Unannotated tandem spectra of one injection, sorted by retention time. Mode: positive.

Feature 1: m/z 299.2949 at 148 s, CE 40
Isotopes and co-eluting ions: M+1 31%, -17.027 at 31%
dominant: 299.2950 | intermediate: 55.9353 57.0705 70.0656 72.9375 81.0338 84.0447 140.0682 182.1155 183.9126

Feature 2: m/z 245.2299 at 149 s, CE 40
dominant: 113.0348 | intermediate: 183.9122 | minor: 55.9352 201.9229 213.9227 216.8280 227.9385 245.2267

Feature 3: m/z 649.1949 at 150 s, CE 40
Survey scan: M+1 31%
dominant: 649.1913 | intermediate: 300.9133 300.9748 326.2753 554.0623

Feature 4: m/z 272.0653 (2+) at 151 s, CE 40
dominant: 191.0389 272.0652 | intermediate: 97.0290 98.9761 158.9966 176.0227 182.0335 200.0450 215.8051 263.0589

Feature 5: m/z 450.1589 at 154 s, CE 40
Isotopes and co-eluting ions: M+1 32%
dominant: 450.1580 | intermediate: 214.0602 214.1060 300.9617 | minor: 52.9964 214.0306 214.1766 378.8131

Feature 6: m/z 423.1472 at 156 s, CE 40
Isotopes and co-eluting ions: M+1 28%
dominant: 423.1472 | minor: 101.0753 147.8394 214.2612 326.3397 343.1840

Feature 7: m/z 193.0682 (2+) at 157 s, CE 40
dominant: 132.9794 136.0616 174.9916 | intermediate: 90.9481 118.9428 136.9530 150.9898 164.9857 170.0650 178.9565

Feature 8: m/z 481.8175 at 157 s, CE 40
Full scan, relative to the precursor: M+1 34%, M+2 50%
dominant: 300.9627 481.8189 | intermediate: 140.0685 422.8022

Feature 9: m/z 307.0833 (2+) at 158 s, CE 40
dominant: 84.0449 130.0500 | intermediate: 76.0222 76.0399 162.0219 177.0329 179.0486 231.0436 235.0206 355.0739

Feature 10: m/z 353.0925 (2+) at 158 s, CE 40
dominant: 272.0649 300.9499 353.0913 | intermediate: 62.4613 62.4649 182.0339 191.0394 219.0182 263.0611 289.2469

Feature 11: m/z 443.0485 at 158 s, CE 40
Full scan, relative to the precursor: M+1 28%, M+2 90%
dominant: 216.0046 272.0647 | intermediate: 191.0396 198.9692 277.0008 281.0707 300.9724 | minor: 93.1274 381.8253

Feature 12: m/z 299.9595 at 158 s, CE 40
dominant: 55.9351 57.0707 70.0659 183.9128 215.9871 | intermediate: 72.9377 95.0858 142.0875 213.1250 216.0193

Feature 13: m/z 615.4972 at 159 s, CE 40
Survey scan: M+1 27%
dominant: 615.4948 | intermediate: 87.9899 182.3641 221.5140 221.5357 221.5596 300.9536 | minor: 85.3906 198.7287 237.3910

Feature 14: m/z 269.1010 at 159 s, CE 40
dominant: 136.0617 137.0664

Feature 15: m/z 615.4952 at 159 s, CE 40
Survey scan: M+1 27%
dominant: 216.2167 615.4938 | intermediate: 91.0870 300.9745 334.9179 372.3017 488.6501 | minor: 118.8363 251.8387

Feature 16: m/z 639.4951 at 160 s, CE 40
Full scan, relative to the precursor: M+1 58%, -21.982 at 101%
dominant: 214.8081 639.4929 | intermediate: 214.8342 300.9502 | minor: 122.8891 320.2139

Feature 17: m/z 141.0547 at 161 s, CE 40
dominant: 80.9455 116.9667 130.9818 132.1609

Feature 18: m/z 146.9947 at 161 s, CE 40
dominant: 119.0494 | intermediate: 65.9477 91.0548 103.9400 121.9503

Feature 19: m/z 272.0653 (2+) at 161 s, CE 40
dominant: 191.0389 272.0651 | intermediate: 57.0344 73.0291 158.0128 176.0231 182.0338 200.0451 243.9894 263.0591

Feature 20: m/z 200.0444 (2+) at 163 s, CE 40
dominant: 141.0501 | intermediate: 55.9352 96.0527 124.0477 140.0467 156.0739 158.9747 164.1073 183.9123 201.9228

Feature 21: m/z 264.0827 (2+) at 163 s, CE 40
dominant: 122.0715 | intermediate: 72.9379 85.0291 127.0394 144.0477 148.0479 155.0192 208.8839 217.4134 245.0515

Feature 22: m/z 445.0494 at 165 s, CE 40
dominant: 217.2095 279.0018 | intermediate: 159.9517 176.9697 236.9897 300.9441 300.9788 380.3308 399.0429 | minor: 51.9300

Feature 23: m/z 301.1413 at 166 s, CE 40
dominant: 301.1395 | intermediate: 214.9884 | minor: 58.9421 72.9375 245.1966 258.0514 270.1043 282.9798 286.0469

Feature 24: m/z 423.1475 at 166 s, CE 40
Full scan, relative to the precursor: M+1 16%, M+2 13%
dominant: 423.1464 | intermediate: 215.9234 | minor: 78.0469 80.1019 158.9447 208.8829 300.9610 400.2796

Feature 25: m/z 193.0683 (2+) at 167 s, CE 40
dominant: 132.9795 136.0618 174.9915 | intermediate: 90.9483 118.9431 136.9535 150.9901 164.9852 170.0653 178.9568

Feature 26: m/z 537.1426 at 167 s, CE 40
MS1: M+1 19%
dominant: 215.9531 282.2791 537.1426 | intermediate: 215.9795 281.2953 299.3080 300.9573 | minor: 85.8803 132.9922 277.0870

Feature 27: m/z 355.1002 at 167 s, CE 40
dominant: 215.1133 355.0991 | intermediate: 181.8706 215.0726 215.1531 285.0086 300.9502 300.9870

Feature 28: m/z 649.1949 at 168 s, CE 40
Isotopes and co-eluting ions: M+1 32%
dominant: 216.9244 649.1909 | intermediate: 66.9893 73.0511 107.1326 216.8987 274.0311 300.9716 551.7368 615.3080

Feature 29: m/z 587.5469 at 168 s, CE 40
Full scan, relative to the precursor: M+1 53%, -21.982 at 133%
dominant: 213.2691 587.5496 | intermediate: 161.9513 213.1961 213.2317 300.9329 300.9855 325.6912

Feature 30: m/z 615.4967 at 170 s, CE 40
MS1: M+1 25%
dominant: 217.1834 615.4968 | intermediate: 70.9066 300.9671 371.7467 | minor: 53.0324 57.9015 98.0061 276.9488

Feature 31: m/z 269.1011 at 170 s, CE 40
dominant: 136.0616 137.0661 | minor: 110.0715

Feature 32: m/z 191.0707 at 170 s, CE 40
dominant: 130.9790 148.0757 177.9565 | intermediate: 90.9482 105.9351 114.9843 145.9664 149.9612 163.9769 176.9842

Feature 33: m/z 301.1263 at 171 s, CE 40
dominant: 139.0203 258.0527 | intermediate: 81.0460 102.1368 140.0709 161.0573 211.2357 286.0464

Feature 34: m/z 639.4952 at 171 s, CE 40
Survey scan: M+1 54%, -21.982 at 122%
dominant: 215.8944 215.9198 639.4930 | intermediate: 76.0830 182.7802 270.8288 300.9482 300.9814

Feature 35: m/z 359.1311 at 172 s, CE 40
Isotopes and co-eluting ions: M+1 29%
dominant: 215.0586 359.1333 | intermediate: 69.0340 85.0288 127.0395 145.0501 215.0195 258.8642 300.9496 301.8243

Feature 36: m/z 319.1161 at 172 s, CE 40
dominant: 221.0192 | intermediate: 86.0964 157.0467 179.0489 191.0476 217.0478 218.8667 219.0634 275.1254 300.9769

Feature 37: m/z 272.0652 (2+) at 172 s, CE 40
dominant: 176.0231 191.0390 215.7500 272.0657 | intermediate: 158.0135 182.0339 200.0453 213.9235 216.8922 218.0344

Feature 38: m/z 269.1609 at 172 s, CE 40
dominant: 136.0617 137.0664 | minor: 110.0717

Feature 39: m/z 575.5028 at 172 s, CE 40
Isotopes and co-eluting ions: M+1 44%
dominant: 575.5001 | intermediate: 57.0705 67.0550 81.0703 95.0859 300.9328 300.9752 489.6719

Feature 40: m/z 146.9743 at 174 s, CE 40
dominant: 119.0493 | intermediate: 91.0546 | minor: 55.0774 87.8900

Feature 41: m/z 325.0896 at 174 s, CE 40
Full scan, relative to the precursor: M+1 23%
dominant: 325.0896 | intermediate: 127.0398 300.9412 300.9755 | minor: 167.0850 218.1839 219.7633

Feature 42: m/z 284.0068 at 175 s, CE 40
dominant: 152.0567 | intermediate: 182.9955 191.9959 210.0059 217.2062 256.0110 | minor: 208.8827 238.0009 240.0170 284.0064

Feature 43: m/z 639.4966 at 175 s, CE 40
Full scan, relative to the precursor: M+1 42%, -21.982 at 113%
dominant: 216.2626 639.4952 | intermediate: 300.9431 300.9757 478.8598 505.9304 524.4328

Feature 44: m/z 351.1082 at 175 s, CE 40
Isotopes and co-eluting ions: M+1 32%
dominant: 215.1475 351.1104 | intermediate: 59.0449 112.1017 215.0752 215.1850 218.8689 287.1101 300.9548

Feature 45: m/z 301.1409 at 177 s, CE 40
dominant: 301.1397 | intermediate: 258.0522 | minor: 94.0261 139.0206 190.9296 273.0287 286.0494

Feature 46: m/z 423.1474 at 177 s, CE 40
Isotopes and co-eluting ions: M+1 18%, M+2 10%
dominant: 423.1464 | intermediate: 300.9612 | minor: 70.0088 114.9594 231.7812 406.9590

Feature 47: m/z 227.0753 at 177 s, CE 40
dominant: 84.0814 183.9123 201.9228 | intermediate: 55.9352 144.9974 167.0703 203.9387 213.9227 215.1249 219.9336

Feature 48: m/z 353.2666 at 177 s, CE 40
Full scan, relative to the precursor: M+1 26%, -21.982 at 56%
dominant: 300.9565 353.2658 | intermediate: 140.1261 231.0516 258.1613

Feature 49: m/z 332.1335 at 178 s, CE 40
dominant: 152.0710 332.1338 | intermediate: 78.9006 108.0809 135.8426 136.0624 136.0752 223.0717 300.9741 314.0832

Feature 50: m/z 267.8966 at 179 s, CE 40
dominant: 136.0615

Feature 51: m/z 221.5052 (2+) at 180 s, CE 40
dominant: 58.0659 | intermediate: 104.1072 130.0650 158.0602 175.0868 | minor: 132.0446 148.0757 157.0762 160.0755 217.7660

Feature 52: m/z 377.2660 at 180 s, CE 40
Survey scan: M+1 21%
dominant: 216.9186 | intermediate: 293.0219 300.9696 377.2645

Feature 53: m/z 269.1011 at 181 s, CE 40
dominant: 136.0618 137.0664 | minor: 110.0716 213.9458

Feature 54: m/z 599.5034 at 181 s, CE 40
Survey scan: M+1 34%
dominant: 221.5155 221.5371 300.9704 599.5085 | intermediate: 54.8851 100.3238 234.3073 300.7929

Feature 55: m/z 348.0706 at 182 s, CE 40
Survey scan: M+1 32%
dominant: 136.0618 | intermediate: 300.9600 | minor: 97.0286 348.0712

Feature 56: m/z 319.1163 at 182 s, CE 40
dominant: 221.0193 | intermediate: 86.0962 142.0148 157.0459 160.0251 188.0201 217.0946 219.0621 275.1261 300.9527

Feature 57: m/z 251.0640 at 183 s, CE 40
dominant: 136.0618 | minor: 72.9375 135.0164 162.0773 162.9535 192.0632 208.8836 217.0338

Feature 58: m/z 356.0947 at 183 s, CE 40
dominant: 356.0955 | intermediate: 215.0523 215.0921 215.1322 300.9698

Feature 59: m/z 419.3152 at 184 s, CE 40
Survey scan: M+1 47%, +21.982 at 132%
dominant: 300.9448 300.9858 | intermediate: 71.0859 72.8822 77.0391 86.0963 149.0234 241.8480

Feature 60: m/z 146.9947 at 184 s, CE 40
dominant: 52.7573 58.7200 62.3532 68.7246 110.4385

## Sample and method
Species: Triticum aestivum
Mass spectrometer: Thermo Q Exactive HF-X Orbitrap
Material: grain
Extract: 80% methanol
Strain: Zhoumai 22
Method: positive polarity, C18
Sample: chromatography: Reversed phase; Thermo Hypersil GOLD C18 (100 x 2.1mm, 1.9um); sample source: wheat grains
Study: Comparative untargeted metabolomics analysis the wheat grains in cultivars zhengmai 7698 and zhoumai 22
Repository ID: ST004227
